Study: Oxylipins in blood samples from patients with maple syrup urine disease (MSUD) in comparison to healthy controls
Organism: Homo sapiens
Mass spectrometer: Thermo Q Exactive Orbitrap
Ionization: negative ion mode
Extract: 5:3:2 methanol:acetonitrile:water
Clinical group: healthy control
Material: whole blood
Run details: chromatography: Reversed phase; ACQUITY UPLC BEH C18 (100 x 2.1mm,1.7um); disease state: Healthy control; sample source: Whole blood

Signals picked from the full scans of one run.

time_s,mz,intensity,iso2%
41,296.801,3.9e5,-
41,172.898,3.8e5,-
41,382.714,3.8e5,-
41,266.805,3.0e5,-
41,192.863,3.0e5,-
41,670.413,2.9e5,-
41,602.471,2.8e5,-
41,586.497,2.7e5,-
41,638.464,2.7e5,-
41,230.064,2.5e5,-
41,480.562,2.4e5,-
41,404.679,2.3e5,-
41,662.428,2.1e5,-
41,432.640,7.1e5,-
41,186.828,6.9e5,-
41,268.793,6.5e5,-
41,182.946,5.8e5,-
41,101.023,5.4e5,-
41,672.410,5.4e5,-
41,113.023,5.0e5,-
41,154.880,5.0e5,-
41,356.711,4.3e5,-
41,654.439,4.0e5,-
41,176.889,3.7e5,-
41,430.643,3.4e5,-
41,306.741,3.2e5,-
41,114.893,3.0e5,-
41,389.787,3.0e5,-
41,270.798,3.0e5,-
41,239.077,2.8e5,-
41,230.810,2.7e5,-
41,298.115,2.7e5,-
41,310.822,2.6e5,-
41,325.125,2.6e5,-
41,690.381,2.5e5,-
41,520.550,2.4e5,-
41,218.874,2.4e5,-
41,688.384,2.3e5,-
41,436.682,2.1e5,-
41,714.393,2.1e5,-
41,387.790,1.9e5,-
42,161.045,7.6e5,-
42,354.804,7.5e5,-
42,370.778,7.5e5,-
42,172.985,7.3e5,-
42,360.705,7.1e5,-
42,464.588,6.8e5,-
42,170.854,6.3e5,-
42,658.433,6.3e5,-
42,320.063,6.1e5,-
42,209.066,6.0e5,-
42,217.038,5.6e5,-
42,224.979,5.1e5,-
42,188.020,4.7e5,-
42,368.781,4.7e5,-
42,296.846,4.7e5,-
42,294.848,4.6e5,-
42,208.845,4.4e5,-
42,174.001,4.4e5,-
42,446.617,4.4e5,-
42,372.776,4.3e5,-
42,580.506,4.2e5,-
42,676.404,4.2e5,-
42,199.936,4.1e5,-
42,492.597,4.0e5,-
42,356.801,3.8e5,-
42,201.967,3.8e5,-
42,362.836,3.7e5,-
42,364.895,3.6e5,-
42,444.711,3.3e5,-
42,187.990,3.2e5,-
42,312.820,3.1e5,-
42,386.753,3.1e5,-
42,208.953,3.1e5,-
42,624.485,3.0e5,-
42,267.072,3.0e5,-
42,247.031,3.0e5,-
42,378.810,3.0e5,-
42,225.986,2.9e5,-
42,430.734,2.9e5,-
42,732.366,2.8e5,-
42,304.877,2.7e5,-
42,212.839,2.6e5,-
42,418.664,2.6e5,-
42,716.391,2.5e5,-
42,200.041,2.5e5,-
42,236.890,2.4e5,-
42,412.763,2.4e5,-
42,206.938,2.2e5,-
42,148.043,1.9e5,-
42,117.018,8.2e5,-
42,130.061,8.1e5,-
42,253.999,5.8e5,-
42,288.966,5.1e5,-
42,184.944,4.8e5,-
42,308.099,4.4e5,-
42,352.807,4.4e5,-
42,238.025,4.3e5,-
42,205.017,4.0e5,-
42,428.737,3.8e5,-
42,278.874,3.7e5,-
42,204.941,3.7e5,-
42,220.915,3.6e5,-
42,181.000,3.3e5,-
42,253.010,3.2e5,-
42,119.946,3.2e5,-
42,151.025,3.2e5,-
42,364.833,3.0e5,-
42,203.995,3.0e5,-
42,280.871,3.0e5,-
42,338.830,2.9e5,-
42,197.067,2.6e5,-
42,173.008,2.5e5,-
42,237.002,2.5e5,-
42,111.007,2.5e5,-
42,391.785,2.4e5,-
42,189.066,2.3e5,-
42,129.018,5.9e5,-
42,243.062,5.6e5,-
42,640.461,5.0e5,-
42,642.459,4.5e5,-
42,130.050,4.2e5,-
42,272.992,3.7e5,-
42,290.963,3.5e5,-
42,181.050,3.2e5,-
42,644.456,3.1e5,-
42,304.791,2.8e5,-
42,292.073,2.8e5,-
42,347.084,2.7e5,-
42,283.104,2.6e5,-
42,512.565,2.6e5,-
42,331.829,2.6e5,-
42,125.000,2.6e5,-
42,626.483,2.5e5,-
42,564.531,2.3e5,-
42,407.758,2.2e5,-
42,348.921,2.1e5,-
42,260.980,1.8e5,-
42,115.039,6.6e5,-
42,276.077,6.3e5,-
42,395.096,4.0e5,-
42,568.526,3.5e5,-
42,362.898,3.5e5,-
42,490.599,3.4e5,-
42,192.022,3.1e5,-
42,274.989,2.2e5,-
42,171.006,2.1e5,-
42,160.061,1.9e5,-
42,245.114,1.7e5,-
43,104.034,4.1e5,-
43,204.994,3.0e5,-
43,248.080,2.3e5,-
43,210.065,1.9e5,-
43,174.088,6.2e5,-
43,140.011,4.2e5,-
43,366.109,2.7e5,-
43,125.023,2.7e5,-
43,130.943,2.2e5,-
43,201.057,2.1e5,-
43,189.087,1.6e5,-
43,183.035,1.6e5,-
43,289.069,1.2e5,-
43,258.056,6.2e5,-
43,277.051,3.5e5,-
43,242.080,3.1e5,-
43,115.919,2.4e5,-
43,633.128,2.3e5,-
43,281.036,1.8e5,-
43,418.113,1.8e5,-
43,100.932,1.6e5,-
43,288.817,1.5e5,-
43,217.021,1.2e5,-
43,185.021,1.1e5,-
44,539.139,7.9e5,37
44,348.998,6.6e5,-
44,149.044,4.9e5,-
44,217.083,1.4e5,-
44,671.083,1.3e5,-
44,404.952,1.1e5,-
44,549.819,1.0e5,-
44,202.997,8.2e5,-
44,217.047,7.3e5,-
44,197.031,6.0e5,-
44,219.045,2.8e5,-
44,133.032,2.7e5,-
44,361.091,1.8e5,-
44,304.071,1.8e5,-
44,438.080,1.7e5,-
44,472.055,1.7e5,-
44,701.192,1.5e5,-
44,281.054,1.5e5,-
44,321.130,1.5e5,-
44,336.051,1.3e5,-
44,286.820,1.3e5,-
44,155.045,1.2e5,-
44,549.168,1.2e5,-
44,229.058,1.2e5,-
44,397.093,1.1e5,-
44,132.899,7.9e5,-
44,279.039,5.6e5,-
